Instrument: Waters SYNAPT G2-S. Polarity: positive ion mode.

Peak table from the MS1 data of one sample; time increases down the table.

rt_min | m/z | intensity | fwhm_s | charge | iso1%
6.66 | 784.490 | 8.5e2 | 5 | - | -
6.66 | 241.069 | 5.8e2 | 8 | - | -
6.66 | 130.008 | 5.6e2 | 119 | - | -
6.66 | 179.126 | 4.2e2 | 77 | - | -
6.66 | 436.726 | 3.8e2 | 5 | - | -
6.66 | 266.136 | 2.2e2 | 26 | - | -
6.66 | 139.964 | 2.0e2 | 7 | - | -
6.68 | 395.225 | 2.2e3 | 4 | 2 | 42
6.68 | 805.419 | 1.3e3 | 5 | 1 | 39
6.68 | 403.210 | 1.1e3 | 4 | - | -
6.68 | 392.748 | 7.9e2 | 4 | - | -
6.68 | 458.240 | 7.8e2 | 5 | - | -
6.68 | 597.306 | 4.7e2 | 10 | - | -
6.68 | 321.131 | 4.7e2 | 5 | - | -
6.68 | 715.200 | 4.5e2 | 7 | 3 | 86
6.68 | 567.296 | 4.3e2 | 7 | - | -
6.68 | 800.991 | 4.0e2 | 4 | - | -
6.68 | 800.707 | 3.6e2 | 9 | - | -
6.68 | 715.031 | 3.6e2 | 6 | 3 | 124
6.68 | 438.243 | 3.5e2 | 6 | - | -
6.68 | 337.104 | 3.4e2 | 4 | - | -
6.68 | 106.992 | 3.4e2 | 12 | - | -
6.68 | 146.980 | 3.2e2 | 29 | - | -
6.68 | 800.844 | 3.1e2 | 5 | - | -
6.70 | 701.492 | 2.4e3 | 5 | 1 | 39
6.70 | 116.972 | 9.3e2 | 66 | - | -
6.70 | 340.259 | 8.6e2 | 5 | - | -
6.70 | 143.040 | 6.4e2 | 32 | - | -
6.70 | 104.009 | 5.8e2 | 33 | - | -
6.70 | 138.964 | 5.2e2 | 30 | - | -
6.70 | 133.086 | 4.7e2 | 19 | - | -
6.70 | 567.329 | 3.2e2 | 4 | - | -
6.70 | 114.965 | 3.1e2 | 39 | - | -
6.70 | 456.262 | 3.1e2 | 6 | - | -
6.70 | 444.212 | 3.0e2 | 8 | - | -
6.70 | 185.927 | 3.0e2 | 31 | - | -
6.70 | 217.957 | 2.5e2 | 24 | - | -
6.70 | 290.074 | 2.3e2 | 21 | - | -
6.70 | 121.967 | 2.2e2 | 32 | - | -
6.70 | 217.989 | 2.2e2 | 11 | - | -
